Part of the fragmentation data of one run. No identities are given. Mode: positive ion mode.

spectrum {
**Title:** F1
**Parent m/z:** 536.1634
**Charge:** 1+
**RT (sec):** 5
149.0449/47
167.0554/15
221.0842/11
223.0634/10
239.0946/7
281.0512/53
299.0618/100
326.9655/4
341.0177/8
344.9763/21
359.0286/15
415.0366/44
}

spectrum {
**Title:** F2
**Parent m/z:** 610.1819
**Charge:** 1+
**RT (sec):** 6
149.0449/16
167.0554/5
221.0841/26
239.0947/16
281.0511/12
285.0096/28
299.0617/22
344.9766/5
355.0699/100
400.9849/10
415.0365/10
418.9954/7
}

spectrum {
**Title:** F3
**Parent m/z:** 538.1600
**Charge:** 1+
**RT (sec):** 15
149.0450/79
150.0436/10
151.0417/20
167.0557/27
169.0519/8
221.0842/10
223.0667/12
225.0462/6
239.0951/9
281.0514/47
282.0521/22
283.0485/54
299.0619/91
300.0625/39
301.0591/100
328.9629/4
343.0172/9
344.9757/11
345.9767/7
346.9745/27
359.0283/8
360.0296/6
361.0262/23
415.0358/9
416.0378/12
417.0351/77
505.1023/5
}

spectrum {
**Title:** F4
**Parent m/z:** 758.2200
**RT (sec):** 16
149.0449/48
167.0554/15
221.0842/28
225.0427/24
239.0947/19
281.0512/56
285.0096/7
295.1043/5
299.0618/100
341.0179/29
344.9753/10
355.0703/49
359.0286/61
415.0366/57
429.0891/31
475.0020/5
503.1060/13
}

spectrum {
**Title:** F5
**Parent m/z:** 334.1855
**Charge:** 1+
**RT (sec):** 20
97.0884/12
99.0963/10
101.1386/31
109.1246/15
111.0066/16
113.0950/17
115.0972/23
123.0604/19
130.9599/13
139.1049/6
141.1689/13
149.0772/18
155.1576/9
157.1248/9
165.1685/12
167.0894/9
169.1778/20
171.0897/33
181.0861/11
185.1216/9
204.1328/16
229.1287/8
241.1275/14
242.2581/6
243.2940/6
253.2887/7
271.3336/25
275.2070/9
283.1517/5
289.1973/12
291.2935/8
299.1821/30
306.0114/9
316.2473/47
317.2569/100
319.3141/13
}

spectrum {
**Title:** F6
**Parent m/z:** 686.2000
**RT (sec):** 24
149.0450/38
151.0411/8
167.0562/13
221.0840/50
222.0880/8
223.0790/18
225.0430/38
226.0440/9
227.0395/12
239.0950/32
281.0510/12
283.0470/7
285.0094/13
286.0090/6
287.0045/9
299.0606/21
300.0622/7
301.0613/13
341.0183/50
342.0166/19
343.0160/42
355.0698/79
356.0712/36
357.0677/80
359.0285/92
360.0293/51
361.0261/100
372.6822/5
375.7008/6
402.9831/8
420.9893/8
429.0888/41
430.0892/38
431.0874/97
477.0067/10
491.0550/8
}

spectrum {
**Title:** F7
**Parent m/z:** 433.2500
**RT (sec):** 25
98.9844/100
208.9532/27
210.9501/33
212.9474/5
320.9196/8
322.9160/7
}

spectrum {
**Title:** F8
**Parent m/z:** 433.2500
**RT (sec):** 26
208.9971/8
210.9917/11
319.0122/11
320.9395/100
322.9505/74
323.9573/6
373.0380/7
415.1587/16
416.2375/12
}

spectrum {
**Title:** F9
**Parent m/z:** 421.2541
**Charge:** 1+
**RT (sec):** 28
155.0537/29
219.0901/5
224.1577/5
227.1270/7
229.0997/7
231.2555/5
277.2183/9
291.1992/12
293.1981/6
301.1298/5
303.8879/9
306.9898/6
310.1674/6
311.3054/6
330.9710/20
333.1856/21
340.6731/7
341.4183/4
342.3231/5
345.8889/9
349.0776/6
349.8523/7
351.4235/7
359.1931/6
363.2399/20
364.2789/5
376.4515/45
377.2340/27
379.2703/6
391.1836/10
394.3217/8
403.2585/100
404.2882/41
}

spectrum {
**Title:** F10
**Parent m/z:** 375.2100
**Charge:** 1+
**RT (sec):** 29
129.1263/4
165.1570/10
187.9693/8
213.2149/5
251.9634/4
262.9417/21
265.1249/17
275.9872/5
277.1010/8
285.3137/5
285.9920/8
289.0423/7
301.1880/16
302.8679/8
304.2999/11
312.2037/14
313.1172/11
315.0018/22
316.2157/5
317.2123/9
322.2294/6
330.3885/5
331.1260/33
333.1014/4
339.2148/6
340.2515/16
343.1624/4
357.1174/100
358.0982/71
359.0722/13
}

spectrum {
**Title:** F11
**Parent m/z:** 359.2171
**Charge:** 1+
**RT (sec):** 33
133.1154/9
137.0592/13
173.0967/6
179.0556/13
180.9166/8
187.0175/5
210.0050/11
211.1974/5
212.9971/8
215.1460/6
221.1310/10
229.2111/8
231.2138/9
242.8601/9
245.0556/5
246.2014/5
247.2823/5
259.2004/5
271.0654/14
283.3085/16
284.8594/12
295.2329/7
296.0292/10
297.2246/11
299.0574/28
299.9592/5
301.3375/13
313.3055/13
314.2359/11
315.0074/9
317.1328/8
323.1416/16
324.2314/29
331.2242/18
341.0856/100
342.2729/58
}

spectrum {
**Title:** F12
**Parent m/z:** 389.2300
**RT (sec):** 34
149.1447/4
151.0852/7
153.1157/4
156.1912/8
181.9437/8
183.0717/17
196.1558/4
197.1700/10
222.2216/8
223.1807/10
245.3033/8
259.0853/7
261.1777/7
265.0770/7
271.0977/6
279.1641/17
283.0193/5
289.3250/5
300.8969/5
304.8127/4
313.1471/10
317.1702/7
319.3358/18
325.3356/5
327.1913/16
328.9669/19
345.2196/10
347.1429/8
353.2766/12
354.3058/22
358.9054/6
361.2693/16
366.6795/6
371.2455/100
372.3196/82
381.4026/9
}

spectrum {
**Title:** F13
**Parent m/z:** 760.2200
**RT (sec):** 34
106.9090/6
149.0449/55
151.0408/8
167.0554/20
184.0730/8
221.0836/42
222.0842/10
225.0422/30
227.0377/9
239.0953/24
240.0975/9
281.0511/47
282.0515/17
283.0482/20
285.0093/8
299.0616/100
300.0627/41
301.0586/57
341.0182/18
342.0193/11
343.0157/12
344.9768/8
346.9740/6
355.0698/47
356.0695/19
357.0670/35
359.0287/58
360.0296/27
361.0260/38
415.0355/38
416.0376/23
417.0350/42
429.0905/18
430.0913/13
431.0862/28
505.1049/14
}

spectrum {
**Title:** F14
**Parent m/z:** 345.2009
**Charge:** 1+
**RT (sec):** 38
81.0925/11
87.0693/8
133.0663/9
137.0487/15
169.1420/23
171.9483/13
173.0816/10
182.0812/9
183.0506/11
187.1775/9
189.0244/22
197.0825/33
212.9678/31
217.0812/21
227.0300/11
231.1449/10
241.0722/16
253.2237/9
255.1987/53
257.2299/18
258.0702/8
268.1836/15
271.1199/81
273.0663/11
285.0938/41
286.0121/38
287.1349/15
299.1908/53
300.3023/34
302.9650/10
303.8435/16
315.2256/10
327.0509/100
328.3830/31
329.7313/7
335.7061/17
}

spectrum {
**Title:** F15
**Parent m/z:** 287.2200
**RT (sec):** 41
137.0964/6
141.1831/5
177.0104/100
178.0440/5
185.0995/4
213.0090/5
223.0043/7
227.2203/26
229.1109/9
231.2110/4
241.1683/9
242.8310/19
256.0861/6
259.1903/12
263.9425/5
269.1642/65
}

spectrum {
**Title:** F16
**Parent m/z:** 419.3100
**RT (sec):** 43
109.0297/6
123.0909/4
127.0641/64
148.9668/10
265.1444/4
267.0173/8
271.0364/8
275.0514/100
287.1044/6
291.1760/5
293.2931/46
302.9774/7
327.0254/7
328.9914/7
331.1634/9
334.0160/4
341.1728/6
345.1016/14
351.7448/5
355.1810/4
359.1564/14
359.9315/5
363.1559/5
365.2249/5
375.0699/13
376.0213/6
383.0582/11
384.1484/4
396.7532/4
400.3008/6
401.1343/52
402.1421/44
}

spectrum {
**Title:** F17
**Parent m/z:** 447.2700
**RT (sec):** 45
141.0821/11
289.2746/11
307.3402/7
384.3210/5
387.1603/8
411.1773/5
412.3108/4
429.2205/16
430.2439/15
431.1384/100
}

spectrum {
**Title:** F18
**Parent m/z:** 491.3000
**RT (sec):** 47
165.1675/8
171.0763/10
235.2192/11
243.8399/8
259.0565/8
260.9763/8
269.2013/12
278.9391/7
299.1362/8
329.1956/8
337.2189/9
340.2765/9
345.0285/15
359.2250/14
371.2642/12
377.1753/16
382.1494/9
383.3077/8
385.2255/10
387.2756/16
401.1179/20
403.0628/24
404.1743/11
415.1785/7
419.3716/8
428.3074/8
429.4931/20
430.8324/20
433.3031/28
446.2353/9
447.1529/18
447.8263/11
456.2153/10
463.0693/9
473.3673/100
474.3022/34
}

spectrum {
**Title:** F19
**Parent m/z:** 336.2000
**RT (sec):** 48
97.1252/13
98.9810/11
101.0524/11
112.9926/8
123.0898/21
131.0190/4
157.0560/10
161.0297/6
169.1106/9
195.1601/5
214.0802/6
232.8375/7
234.9534/12
238.2577/5
241.0744/4
244.2745/6
246.1984/4
247.1964/6
249.0616/7
251.0848/8
274.3174/8
276.2230/19
277.0836/13
290.2214/20
291.1719/20
293.1524/11
294.2719/12
295.1580/27
300.0653/13
301.1190/52
306.2047/7
310.9313/6
318.1606/100
319.1358/54
322.3564/9
327.1072/6
}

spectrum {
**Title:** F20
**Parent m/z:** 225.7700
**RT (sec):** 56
100.1125/7
105.0336/65
108.9045/10
123.0805/10
137.9788/4
147.0442/13
151.1120/6
165.0566/4
166.0585/18
166.9573/100
167.1542/55
179.1068/15
180.1129/4
184.9681/11
197.0963/16
207.1038/7
207.1193/8
208.0975/5
}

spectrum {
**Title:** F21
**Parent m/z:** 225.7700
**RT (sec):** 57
85.9837/5
137.0935/6
140.0625/4
149.1016/5
152.1104/5
163.1417/6
165.1333/7
166.1518/7
167.0608/43
169.1255/9
179.1786/29
183.1640/8
185.0591/12
189.1638/25
197.2221/12
203.2426/5
207.1537/100
208.1647/75
209.2035/31
}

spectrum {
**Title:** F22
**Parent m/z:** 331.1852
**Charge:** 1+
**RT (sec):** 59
138.1188/4
145.0576/8
156.9453/9
169.1495/14
171.1006/4
177.1232/5
188.1163/9
191.0900/12
205.1482/10
219.1410/5
231.1357/6
243.2127/5
247.0853/8
252.2813/7
253.0679/39
254.9752/45
257.1504/6
258.9984/16
269.1173/15
271.0461/21
273.0709/9
281.1414/6
285.2144/19
286.1689/6
289.0207/24
289.9822/6
290.8197/5
295.2007/17
296.1044/10
303.1482/22
313.0824/100
314.1567/44
314.9011/8
}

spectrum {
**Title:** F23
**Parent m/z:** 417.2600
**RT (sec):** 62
99.0758/7
196.9982/9
197.7668/5
201.1168/5
225.1155/6
253.2307/6
255.2268/5
257.1964/6
285.0834/11
287.0583/5
295.1454/8
299.2747/6
303.9471/5
313.2656/5
319.1637/8
324.1584/8
329.1405/21
339.3240/5
340.2852/6
354.2514/15
355.2819/6
357.0283/33
358.3624/8
359.2797/5
361.0717/4
368.7898/9
370.0900/5
371.2936/5
373.2686/8
374.6696/10
375.3611/7
382.3032/6
388.1123/5
399.2326/100
400.2765/49
401.1519/6
}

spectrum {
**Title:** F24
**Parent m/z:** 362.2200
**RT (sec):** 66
91.0892/4
139.0118/5
157.0941/5
169.0440/6
183.1011/5
195.1245/5
218.1407/8
232.2635/20
241.2897/4
269.0545/4
272.1815/5
276.9380/6
281.2791/9
291.2116/6
297.3147/5
299.1559/20
302.1426/13
303.0906/6
305.8694/5
317.2192/13
319.2011/12
320.1772/5
326.3344/7
327.2008/30
344.2078/39
345.2403/100
346.4098/8
}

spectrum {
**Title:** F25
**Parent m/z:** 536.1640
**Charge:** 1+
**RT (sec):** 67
149.0449/49
167.0555/16
221.0843/11
223.0636/10
239.0947/7
281.0512/56
299.0618/100
326.9654/4
341.0177/7
344.9764/22
359.0287/16
415.0366/45
}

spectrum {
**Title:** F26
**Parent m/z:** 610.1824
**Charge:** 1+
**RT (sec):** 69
149.0448/16
167.0555/5
221.0842/26
239.0947/16
281.0512/12
285.0096/29
299.0618/23
344.9764/6
355.0699/100
400.9848/11
415.0364/10
418.9952/8
}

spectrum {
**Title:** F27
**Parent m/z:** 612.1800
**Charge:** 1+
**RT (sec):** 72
149.0450/71
150.0433/7
151.0416/14
167.0554/20
169.0511/5
221.0842/58
222.0854/14
223.0812/22
225.0431/10
239.0948/33
240.0953/12
241.0912/16
266.9994/6
268.9940/8
281.0512/22
282.0522/10
283.0481/18
285.0097/100
286.0101/39
287.0068/76
299.0619/41
300.0625/19
301.0589/32
344.9758/14
345.9762/9
346.9737/16
355.0704/55
356.0702/34
357.0677/87
400.9827/8
401.9836/8
402.9831/30
417.0334/8
418.9960/9
419.9955/5
420.9931/23
}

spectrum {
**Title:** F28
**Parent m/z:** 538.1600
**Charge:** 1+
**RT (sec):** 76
149.0449/77
150.0439/12
151.0415/19
167.0554/24
169.0521/5
221.0841/13
223.0645/14
224.0631/4
225.0566/6
239.0947/9
281.0511/46
282.0516/21
283.0484/53
299.0618/84
300.0625/40
301.0589/100
328.9612/6
343.0157/8
344.9748/11
345.9763/7
346.9737/27
359.0289/10
360.0305/7
361.0258/20
415.0368/11
416.0359/12
417.0350/74
505.1032/6
}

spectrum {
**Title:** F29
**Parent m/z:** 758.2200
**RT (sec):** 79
149.0448/44
167.0554/13
221.0839/31
225.0424/23
239.0946/21
281.0509/53
285.0095/9
295.1024/4
299.0616/100
341.0177/30
344.9767/10
355.0699/49
359.0286/62
415.0363/59
429.0887/29
475.0048/6
503.1075/16
}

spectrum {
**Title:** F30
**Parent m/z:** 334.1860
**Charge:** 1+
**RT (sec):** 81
97.1239/10
99.0329/14
111.0202/19
113.1524/16
115.0884/23
123.1387/19
131.0700/6
143.1103/5
149.0599/13
155.0481/6
156.9491/15
167.0217/32
169.1100/36
171.0704/18
173.0591/9
177.0993/5
187.1905/11
187.8697/6
204.1400/12
206.1775/9
229.0840/11
241.2852/17
243.1955/8
249.0861/9
250.2988/5
257.2515/13
267.1643/8
271.2333/20
273.2759/5
289.1383/8
290.0899/6
292.3120/5
299.0842/32
316.2350/32
317.1573/100
328.2339/5
}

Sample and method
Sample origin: Homo sapiens
Instrument: LTQ Orbitrap Velos
Study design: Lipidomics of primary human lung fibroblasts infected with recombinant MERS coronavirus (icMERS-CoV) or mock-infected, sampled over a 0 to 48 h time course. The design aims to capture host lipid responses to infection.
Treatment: icMERS-CoV infection
Method: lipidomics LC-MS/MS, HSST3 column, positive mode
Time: 12 h
Material: primary lung fibroblasts
Data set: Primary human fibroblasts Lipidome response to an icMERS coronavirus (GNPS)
